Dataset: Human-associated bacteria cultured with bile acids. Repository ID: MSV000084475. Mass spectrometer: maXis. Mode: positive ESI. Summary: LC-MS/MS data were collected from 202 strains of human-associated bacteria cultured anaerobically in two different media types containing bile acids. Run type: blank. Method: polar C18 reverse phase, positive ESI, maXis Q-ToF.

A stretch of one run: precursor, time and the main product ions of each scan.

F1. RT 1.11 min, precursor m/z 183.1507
- less abundant [5-30%]: 84.9594, 89.9376, 95.9741, 96.9726, 116.9711, 118.9435, 120.0468, 142.9841
- abundant [30-100%]: 97.9691, 113.9632

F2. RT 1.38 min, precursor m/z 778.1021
- less abundant [5-30%]: 158.0856, 622.0247, 622.7023, 628.7541, 631.7439, 639.7590, 666.1798, 681.2467, 692.6870
- abundant [30-100%]: 157.0835

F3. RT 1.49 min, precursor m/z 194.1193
- less abundant [5-30%]: 84.9618, 92.8989, 118.9384, 136.0432, 146.9724, 152.9517, 163.0892, 177.0521
- abundant [30-100%]: 107.0494, 135.0424

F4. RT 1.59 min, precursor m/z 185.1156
- less abundant [5-30%]: 83.9512, 98.9735, 100.9301, 117.9612, 130.9648, 141.9573, 152.9542
- abundant [30-100%]: 97.9684, 113.9639, 118.9416

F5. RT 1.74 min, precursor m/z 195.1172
- less abundant [5-30%]: 104.9576, 118.9402, 136.0490, 136.9692, 146.9756, 172.9561, 186.9410, 193.1626
- abundant [30-100%]: 107.0471, 135.0428

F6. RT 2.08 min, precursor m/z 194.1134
- less abundant [5-30%]: 80.9931, 84.9582, 102.9489, 136.0482, 153.9471, 168.9260, 179.9177, 188.9824
- abundant [30-100%]: 107.0509, 135.0453

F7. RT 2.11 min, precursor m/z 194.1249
- less abundant [5-30%]: 80.9441, 95.0509, 114.9999, 119.0865, 128.9406, 129.0546, 135.0878, 168.9708
- abundant [30-100%]: 107.0490, 135.0429

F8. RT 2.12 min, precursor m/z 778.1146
- less abundant [5-30%]: 403.8140, 434.8140, 437.2077, 515.8497, 602.0112, 622.0087, 624.7530, 644.0281, 706.0307
- abundant [30-100%]: 157.0829

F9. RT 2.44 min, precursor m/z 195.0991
- less abundant [5-30%]: 83.0509, 108.0521, 130.0526, 136.0455, 147.0894, 154.0738, 158.0774
- abundant [30-100%]: 98.0603, 107.0487, 135.0440

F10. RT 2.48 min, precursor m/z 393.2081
- less abundant [5-30%]: 84.0400, 160.0856, 207.0521, 220.9619, 271.9736, 276.1454, 288.9172, 328.9062, 378.8412
- abundant [30-100%]: 393.2097

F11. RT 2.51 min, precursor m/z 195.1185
- less abundant [5-30%]: 98.9877, 116.0500, 125.9609, 132.0162, 143.0294, 189.0214, 192.9786
- abundant [30-100%]: 107.0492, 135.0460, 136.0473

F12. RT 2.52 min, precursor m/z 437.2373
- less abundant [5-30%]: 115.0508, 214.9205, 253.0820, 260.9528, 270.0044, 272.2375, 299.8843, 375.9741, 429.9239
- abundant [30-100%]: 437.2367

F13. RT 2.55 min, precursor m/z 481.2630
- less abundant [5-30%]: 115.0076, 188.9183, 241.1370, 253.8948, 254.1244, 267.9523, 314.0033, 360.8683, 382.9705
- abundant [30-100%]: 481.2622

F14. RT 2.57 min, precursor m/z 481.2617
- less abundant [5-30%]: 125.0681, 129.0999, 272.8647, 287.1379, 315.8878, 319.2005, 333.3872, 348.1768, 378.8755
- abundant [30-100%]: 481.2615

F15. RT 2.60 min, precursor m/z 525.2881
- less abundant [5-30%]: 260.8357, 260.9322, 262.9232, 301.0821, 390.4821, 395.0402, 406.4235, 441.8236, 471.6747
- abundant [30-100%]: 525.2900

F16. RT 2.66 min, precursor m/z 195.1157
- less abundant [5-30%]: 102.9728, 114.9193, 129.0206, 136.0482, 174.9004, 179.0873, 179.9371
- abundant [30-100%]: 91.0540, 107.0485, 135.0442

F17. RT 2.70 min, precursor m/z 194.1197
- low abundance [0-5%]: 77.0366, 107.9626, 109.0762, 120.0818
- less abundant [5-30%]: 84.9376, 114.0232, 131.9480, 134.9433
- abundant [30-100%]: 107.0488, 135.0437

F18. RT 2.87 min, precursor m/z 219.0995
- less abundant [5-30%]: 84.9556, 120.0461, 133.9275, 174.9178, 191.0546
- abundant [30-100%]: 106.0871, 172.9561, 200.1940, 201.2175, 214.9511

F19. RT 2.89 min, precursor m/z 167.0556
- low abundance [0-5%]: 121.0894, 124.0868
- less abundant [5-30%]: 102.9703, 103.0585, 120.0814, 122.9957, 124.9914, 133.0116, 158.9679
- abundant [30-100%]: 84.9599

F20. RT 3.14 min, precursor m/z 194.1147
- low abundance [0-5%]: 178.0161, 186.9362
- less abundant [5-30%]: 84.9611, 95.0468, 117.0385, 124.1160, 136.0536, 194.1166
- abundant [30-100%]: 107.0494, 135.0439

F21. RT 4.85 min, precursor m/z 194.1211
- less abundant [5-30%]: 91.0470, 94.0687, 108.0535, 111.9997, 112.9913, 134.0584, 139.0153, 194.1216
- abundant [30-100%]: 107.0496, 135.0440

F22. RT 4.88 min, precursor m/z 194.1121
- low abundance [0-5%]: 77.0380, 83.0623, 84.9573, 98.0606, 110.9204, 129.0646, 136.0505
- less abundant [5-30%]: 108.0518
- abundant [30-100%]: 107.0478, 135.0445

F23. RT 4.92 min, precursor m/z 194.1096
- less abundant [5-30%]: 77.0410, 95.0490, 123.0747, 150.0697, 151.0711, 154.9433, 158.9268, 192.1416
- abundant [30-100%]: 107.0507, 135.0427

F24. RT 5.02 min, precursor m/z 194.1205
- low abundance [0-5%]: 105.0424, 133.0194, 149.0459
- less abundant [5-30%]: 77.0387, 80.0594, 167.9759, 192.0310, 194.1191
- abundant [30-100%]: 107.0479, 135.0437

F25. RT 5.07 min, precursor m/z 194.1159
- low abundance [0-5%]: 169.1317
- less abundant [5-30%]: 108.0563, 136.0470, 155.9722, 162.9146
- abundant [30-100%]: 107.0485, 135.0457

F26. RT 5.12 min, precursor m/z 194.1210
- low abundance [0-5%]: 94.0272, 134.9271, 135.0816
- less abundant [5-30%]: 96.0794, 113.9957, 136.0481, 137.0657, 194.1247
- abundant [30-100%]: 107.0479, 135.0436

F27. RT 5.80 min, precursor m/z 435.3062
- abundant [30-100%]: 85.0272, 136.9189, 161.0197, 174.9598, 203.0535, 213.1605, 232.9128, 260.8812, 283.1112, 419.1063

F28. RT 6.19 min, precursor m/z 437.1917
- less abundant [5-30%]: 98.9831, 107.9663, 177.9735, 193.0821, 200.9303, 236.9461, 243.1423, 347.1930, 393.1227
- abundant [30-100%]: 437.1966

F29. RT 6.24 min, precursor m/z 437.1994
- abundant [30-100%]: 83.0621, 111.1147, 142.9603, 157.0134, 193.0115, 209.0235, 264.8669, 272.1053, 299.1428, 303.1328

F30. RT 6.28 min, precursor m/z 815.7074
- low abundance [0-5%]: 362.9299, 493.0161, 632.4050
- less abundant [5-30%]: 125.0020, 158.9689, 185.0777, 200.9519, 226.9514, 336.9265
- abundant [30-100%]: 184.0725

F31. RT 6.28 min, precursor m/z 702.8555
- less abundant [5-30%]: 128.9557, 158.9645, 185.0741, 188.9796, 350.1945, 362.9277, 437.2025, 644.0120
- abundant [30-100%]: 184.0735, 226.9492

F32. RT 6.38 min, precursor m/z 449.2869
- low abundance [0-5%]: 90.9759, 155.0659, 160.1171, 198.9589, 199.0911, 245.0218, 267.1239, 414.3046, 447.2698
- abundant [30-100%]: 449.2867

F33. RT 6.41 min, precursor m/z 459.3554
- less abundant [5-30%]: 128.9542, 158.9635, 172.0364, 184.8898, 200.9521, 309.1310, 323.1346, 396.2961, 401.2555
- abundant [30-100%]: 459.3531

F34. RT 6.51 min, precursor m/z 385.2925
- less abundant [5-30%]: 149.0436, 184.8921, 207.0301, 209.0106, 223.0621, 281.0502, 383.2822
- abundant [30-100%]: 225.0437, 299.0591, 385.2913

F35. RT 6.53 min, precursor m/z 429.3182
- low abundance [0-5%]: 86.0331, 95.0877, 119.0875, 244.8662, 311.2838, 413.2691, 426.4742
- abundant [30-100%]: 90.9776, 158.9634, 429.3177

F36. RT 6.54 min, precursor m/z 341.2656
- less abundant [5-30%]: 83.0871, 111.1195, 135.0016, 153.1296, 184.8831, 224.2408, 296.3097, 339.1726, 339.2508
- abundant [30-100%]: 341.2699

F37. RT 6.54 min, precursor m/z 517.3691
- less abundant [5-30%]: 128.9614, 175.0386, 184.8903, 212.1995, 224.2368, 315.1922, 425.5207, 443.3050, 475.2985
- abundant [30-100%]: 517.3765

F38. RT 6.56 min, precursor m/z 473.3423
- low abundance [0-5%]: 119.0844, 139.9614, 169.1235, 253.8802, 279.0162, 361.2629, 377.2179, 471.3604
- less abundant [5-30%]: 200.9509
- abundant [30-100%]: 473.3439

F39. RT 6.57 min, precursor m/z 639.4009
- less abundant [5-30%]: 128.9527, 158.9601, 200.9535, 226.9531, 303.1427, 460.1971, 498.8248, 553.3254, 637.3979
- abundant [30-100%]: 639.4020

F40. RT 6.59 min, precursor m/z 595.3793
- less abundant [5-30%]: 158.9709, 200.9564, 252.8760, 320.8607, 323.2286, 326.9123, 390.9789, 592.3608, 593.3632
- abundant [30-100%]: 595.3796

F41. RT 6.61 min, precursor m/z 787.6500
- less abundant [5-30%]: 90.9779, 185.0795, 200.9495, 242.9347, 253.8812, 378.9325, 462.8923, 551.7585
- abundant [30-100%]: 184.0723, 310.9284

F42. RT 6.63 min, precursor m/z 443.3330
- low abundance [0-5%]: 106.9636, 159.1279, 230.2448, 313.0056, 328.6765, 373.1305, 383.2124, 440.4543
- less abundant [5-30%]: 128.9544
- abundant [30-100%]: 443.3362

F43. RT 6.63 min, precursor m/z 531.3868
- less abundant [5-30%]: 132.0841, 158.9640, 185.8883, 200.9478, 226.9576, 251.1217, 284.8453, 529.1685, 529.3314
- abundant [30-100%]: 531.3842

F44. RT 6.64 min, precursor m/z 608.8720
- less abundant [5-30%]: 135.0013, 226.9485, 336.9254, 376.2835, 385.7907, 441.7431, 605.3858, 605.4252, 606.4460
- abundant [30-100%]: 200.9520

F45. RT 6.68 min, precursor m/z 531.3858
- low abundance [0-5%]: 83.0089, 90.9769, 132.9851, 158.9622, 190.9234, 266.8583, 283.2564, 289.2180, 300.8960
- abundant [30-100%]: 531.3859

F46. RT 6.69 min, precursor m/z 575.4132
- low abundance [0-5%]: 83.0608, 174.9652, 200.9530, 236.1373, 262.9480, 346.7962, 500.3745, 559.1266
- less abundant [5-30%]: 371.1666
- abundant [30-100%]: 575.4130

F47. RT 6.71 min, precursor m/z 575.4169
- low abundance [0-5%]: 90.9774, 230.9306, 272.2628, 500.1418
- less abundant [5-30%]: 184.8858, 215.1238, 224.2244, 252.2658, 573.3915
- abundant [30-100%]: 575.4150

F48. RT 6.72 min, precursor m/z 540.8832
- less abundant [5-30%]: 132.9660, 158.9645, 226.9473, 252.8781, 257.2601, 284.2984, 311.2943, 313.3022
- abundant [30-100%]: 200.9503, 256.2626

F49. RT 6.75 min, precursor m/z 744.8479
- less abundant [5-30%]: 184.0736, 202.9522, 226.9476, 321.8672, 336.8523, 417.1728, 472.9031, 741.4764
- abundant [30-100%]: 200.9513, 336.9286

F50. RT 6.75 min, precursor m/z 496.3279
- less abundant [5-30%]: 83.0584, 90.9750, 107.0873, 128.0621, 156.9953, 294.8684, 362.9261, 496.3275
- abundant [30-100%]: 158.9653, 226.9533

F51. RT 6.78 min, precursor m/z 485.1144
- less abundant [5-30%]: 102.0908, 140.0665, 200.2024, 216.9197, 228.2329, 246.2493, 247.2581, 256.2600, 259.1135
- abundant [30-100%]: 485.1155

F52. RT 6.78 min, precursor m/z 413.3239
- less abundant [5-30%]: 150.9268, 199.1173, 208.0702, 223.1760, 346.2681, 371.2829, 396.4115, 410.2391, 411.2401
- abundant [30-100%]: 413.3202

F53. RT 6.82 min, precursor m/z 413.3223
- less abundant [5-30%]: 91.0562, 118.0479, 140.0715, 225.2371, 264.2714, 340.3419, 354.1580, 374.1661, 393.2948
- abundant [30-100%]: 413.3246

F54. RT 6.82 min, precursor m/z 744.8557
- low abundance [0-5%]: 95.0833, 555.3721
- less abundant [5-30%]: 90.9753, 197.0191, 226.9503, 268.8657, 336.9309, 404.9109, 605.5527
- abundant [30-100%]: 200.9525

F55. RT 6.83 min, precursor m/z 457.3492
- less abundant [5-30%]: 95.8981, 184.8871, 198.1809, 202.8987, 272.1216, 295.3079, 437.2195, 454.5228, 455.3279
- abundant [30-100%]: 457.3511

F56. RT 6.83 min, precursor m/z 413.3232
- less abundant [5-30%]: 80.9511, 119.0843, 207.1751, 211.0342, 264.2686, 282.8798, 300.8762, 315.1553, 352.1425
- abundant [30-100%]: 413.3248

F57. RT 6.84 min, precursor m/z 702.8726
- low abundance [0-5%]: 192.9519
- less abundant [5-30%]: 158.9619, 185.0762, 294.8723, 362.9245, 363.9259, 374.3111, 430.9077
- abundant [30-100%]: 184.0753, 226.9502

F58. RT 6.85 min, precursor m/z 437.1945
- less abundant [5-30%]: 128.9539, 149.1277, 185.8853, 234.1195, 320.8662, 378.2359, 394.3676, 434.2033
- abundant [30-100%]: 184.8882, 437.1940

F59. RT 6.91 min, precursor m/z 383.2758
- less abundant [5-30%]: 83.0620, 122.1028, 165.1078, 179.0661, 213.0456, 225.0688, 251.0950, 340.3696, 346.2460
- abundant [30-100%]: 383.2735

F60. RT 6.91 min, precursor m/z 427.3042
- less abundant [5-30%]: 98.1091, 149.1332, 226.9485, 293.1834, 357.1498, 358.1455, 425.2809
- abundant [30-100%]: 90.9773, 158.9647, 427.3014

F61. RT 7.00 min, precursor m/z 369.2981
- less abundant [5-30%]: 116.0568, 156.1403, 183.0648, 184.8959, 185.8869, 255.1354, 285.0056, 296.1733, 327.2311
- abundant [30-100%]: 369.2983

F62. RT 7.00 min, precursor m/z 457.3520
- low abundance [0-5%]: 111.0436, 189.0210, 192.0255, 200.1947, 454.4214
- less abundant [5-30%]: 184.8870, 252.8751, 253.8757, 455.2721
- abundant [30-100%]: 457.3499

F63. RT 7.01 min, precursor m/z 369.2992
- less abundant [5-30%]: 163.0312, 169.0360, 185.8893, 250.9668, 285.0084, 285.1303, 286.0215, 300.1836
- abundant [30-100%]: 184.8904, 369.2984
